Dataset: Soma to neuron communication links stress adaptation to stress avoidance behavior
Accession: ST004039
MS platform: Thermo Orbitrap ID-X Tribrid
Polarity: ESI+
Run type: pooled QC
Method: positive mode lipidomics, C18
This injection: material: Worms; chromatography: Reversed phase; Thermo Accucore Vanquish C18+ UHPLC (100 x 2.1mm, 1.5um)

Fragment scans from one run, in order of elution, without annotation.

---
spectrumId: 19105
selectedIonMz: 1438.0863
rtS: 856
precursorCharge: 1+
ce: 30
m_z: [184.073,578.515,234.831,580.764,241.061,175.899,928.241,1111.814]
height: [1.00,0.11,0.08,0.08,0.08,0.08,0.08,0.07]

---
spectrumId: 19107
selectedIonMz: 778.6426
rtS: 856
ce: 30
m_z: [184.073,185.077,186.078,116.143]
height: [1.00,0.33,0.24,0.18]

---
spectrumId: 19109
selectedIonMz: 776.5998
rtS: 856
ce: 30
m_z: [184.073,185.076]
height: [1.00,0.12]

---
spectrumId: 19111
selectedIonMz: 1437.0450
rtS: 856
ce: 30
m_z: [184.073,577.519,578.528,627.350,237.244]
height: [1.00,0.63,0.39,0.13,0.12]

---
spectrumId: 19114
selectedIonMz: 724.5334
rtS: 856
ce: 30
m_z: [552.333,609.401,553.333,497.273,608.396,496.273,102.029,199.093,202.803]
height: [1.00,0.98,0.83,0.77,0.73,0.64,0.45,0.39,0.36]

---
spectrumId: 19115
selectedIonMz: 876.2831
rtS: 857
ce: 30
m_z: [274.865,100.731,269.832,188.965]
height: [1.00,0.88,0.85,0.83]

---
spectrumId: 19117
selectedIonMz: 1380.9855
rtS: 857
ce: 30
m_z: [577.518,578.521,1185.926]
height: [1.00,0.12,0.04]

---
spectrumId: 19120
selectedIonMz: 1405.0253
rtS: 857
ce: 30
m_z: [570.549,571.559,1252.283,1220.579]
height: [1.00,0.48,0.40,0.39]

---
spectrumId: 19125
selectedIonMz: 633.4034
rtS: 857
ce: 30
m_z: [168.646,272.451,270.332,234.401,186.794]
height: [1.00,0.98,0.91,0.90,0.83]

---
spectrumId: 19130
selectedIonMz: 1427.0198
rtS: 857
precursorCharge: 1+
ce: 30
m_z: [284.373,536.451,498.500]
height: [1.00,0.88,0.84]

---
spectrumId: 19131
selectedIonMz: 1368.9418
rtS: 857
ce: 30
m_z: [551.330,607.394,663.457,495.266,1247.068,1140.062]
height: [1.00,0.96,0.71,0.59,0.29,0.27]

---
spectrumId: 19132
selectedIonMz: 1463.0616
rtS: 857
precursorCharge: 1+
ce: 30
m_z: [184.073,603.531,578.522,604.532,318.975,430.658]
height: [1.00,0.19,0.18,0.10,0.09,0.08]

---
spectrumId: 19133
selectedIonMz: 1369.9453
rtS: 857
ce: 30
m_z: [607.391,663.454,551.328,495.266,439.205,608.387]
height: [1.00,0.88,0.84,0.54,0.07,0.04]

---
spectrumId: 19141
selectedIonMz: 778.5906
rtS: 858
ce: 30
m_z: [184.073,185.077,186.078,116.143,86.096]
height: [1.00,0.32,0.19,0.10,0.04]

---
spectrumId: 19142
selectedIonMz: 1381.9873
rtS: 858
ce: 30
m_z: [577.519,578.523,723.742,216.794,179.230]
height: [1.00,0.86,0.12,0.11,0.11]

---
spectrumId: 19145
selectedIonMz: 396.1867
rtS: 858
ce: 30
m_z: [169.294,117.769,137.768]
height: [1.00,0.98,0.94]

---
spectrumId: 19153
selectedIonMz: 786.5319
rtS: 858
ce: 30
m_z: [184.073]
height: [1.00]

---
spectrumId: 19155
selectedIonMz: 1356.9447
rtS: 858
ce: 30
m_z: [477.128,366.223,330.054,487.425]
height: [1.00,0.97,0.85,0.83]

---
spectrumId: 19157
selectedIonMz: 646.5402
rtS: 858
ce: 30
m_z: [542.485,78.615,86.112,190.083]
height: [1.00,0.95,0.86,0.82]

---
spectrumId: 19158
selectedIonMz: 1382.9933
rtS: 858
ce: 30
m_z: [578.520,577.524,151.102,292.995,198.178]
height: [1.00,0.85,0.57,0.53,0.44]

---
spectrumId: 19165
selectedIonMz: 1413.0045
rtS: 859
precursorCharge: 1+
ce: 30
m_z: [717.785,305.336,908.793,225.036,840.202,473.879]
height: [1.00,0.93,0.88,0.86,0.81,0.80]

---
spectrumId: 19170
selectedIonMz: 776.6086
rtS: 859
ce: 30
m_z: [184.073,185.077]
height: [1.00,0.12]

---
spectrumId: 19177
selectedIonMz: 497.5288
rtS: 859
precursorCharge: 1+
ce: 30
m_z: [97.101,133.086,160.949,64.524,83.628,212.664,165.471]
height: [1.00,0.76,0.69,0.69,0.69,0.64,0.63]

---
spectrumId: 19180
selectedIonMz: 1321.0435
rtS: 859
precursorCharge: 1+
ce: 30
m_z: [607.389,663.458,551.328,495.265,142.929,304.792]
height: [1.00,1.00,0.77,0.51,0.13,0.12]

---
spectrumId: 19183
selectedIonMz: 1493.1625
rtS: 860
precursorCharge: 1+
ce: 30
m_z: [184.073,185.077]
height: [1.00,0.06]

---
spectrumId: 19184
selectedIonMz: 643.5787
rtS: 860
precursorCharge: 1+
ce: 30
m_z: [113.060,133.086,89.060,115.064]
height: [1.00,0.78,0.73,0.37]

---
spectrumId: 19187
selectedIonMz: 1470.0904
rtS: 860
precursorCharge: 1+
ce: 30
m_z: [611.539,577.516,1363.712,460.677,603.511,439.732]
height: [1.00,0.37,0.27,0.25,0.23,0.22]

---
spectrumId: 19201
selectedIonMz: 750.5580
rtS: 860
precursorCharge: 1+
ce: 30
m_z: [88.112,184.073]
height: [1.00,0.05]

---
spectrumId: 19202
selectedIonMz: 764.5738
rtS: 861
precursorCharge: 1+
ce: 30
m_z: [102.127]
height: [1.00]

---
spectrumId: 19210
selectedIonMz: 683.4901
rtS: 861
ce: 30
m_z: [554.337,498.271,316.937,76.735,195.399,72.420]
height: [1.00,0.92,0.83,0.80,0.76,0.72]

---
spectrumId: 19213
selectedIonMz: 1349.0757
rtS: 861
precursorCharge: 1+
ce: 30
m_z: [686.436,685.430,607.389]
height: [1.00,0.98,0.27]

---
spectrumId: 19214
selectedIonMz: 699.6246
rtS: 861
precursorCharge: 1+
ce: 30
m_z: [119.933,266.585,465.398,147.983]
height: [1.00,0.88,0.87,0.81]

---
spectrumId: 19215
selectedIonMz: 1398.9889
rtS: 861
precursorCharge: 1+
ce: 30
m_z: [360.756,179.495,241.935]
height: [1.00,0.98,0.97]

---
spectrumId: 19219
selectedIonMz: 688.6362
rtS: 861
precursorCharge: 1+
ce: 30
m_z: [113.060,89.060,133.087,297.243,114.063,325.171,540.127]
height: [1.00,0.96,0.45,0.44,0.41,0.34,0.33]

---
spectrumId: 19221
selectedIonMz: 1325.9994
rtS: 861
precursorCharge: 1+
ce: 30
m_z: [685.436,663.556,686.441,495.266,551.331,664.564]
height: [1.00,0.60,0.11,0.08,0.07,0.04]

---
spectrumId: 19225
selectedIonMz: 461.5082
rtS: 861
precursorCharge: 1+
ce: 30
m_z: [97.101,111.117,71.086,83.086,57.070,69.070,85.101,125.132,59.061,359.173]
height: [1.00,0.64,0.64,0.59,0.51,0.43,0.39,0.33,0.29,0.28]

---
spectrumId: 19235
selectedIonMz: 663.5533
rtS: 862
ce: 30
m_z: [495.266,551.328,663.557,439.203,607.391,496.269,552.331,608.394]
height: [1.00,0.58,0.55,0.25,0.22,0.13,0.09,0.05]

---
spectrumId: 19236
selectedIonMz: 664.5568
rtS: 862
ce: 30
m_z: [496.269,664.560,552.331,495.265,608.394,440.206,551.328,439.202,497.272,553.333]
height: [1.00,0.76,0.64,0.38,0.30,0.24,0.15,0.13,0.07,0.06]

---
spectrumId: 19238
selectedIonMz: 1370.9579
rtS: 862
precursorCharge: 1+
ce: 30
m_z: [495.260,291.071,546.444,607.393,1079.823,758.388,1200.747,254.819]
height: [1.00,0.97,0.92,0.87,0.81,0.79,0.77,0.71]

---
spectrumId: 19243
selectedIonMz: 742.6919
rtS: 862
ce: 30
m_z: [102.128,571.550,438.974,625.277]
height: [1.00,0.40,0.05,0.05]
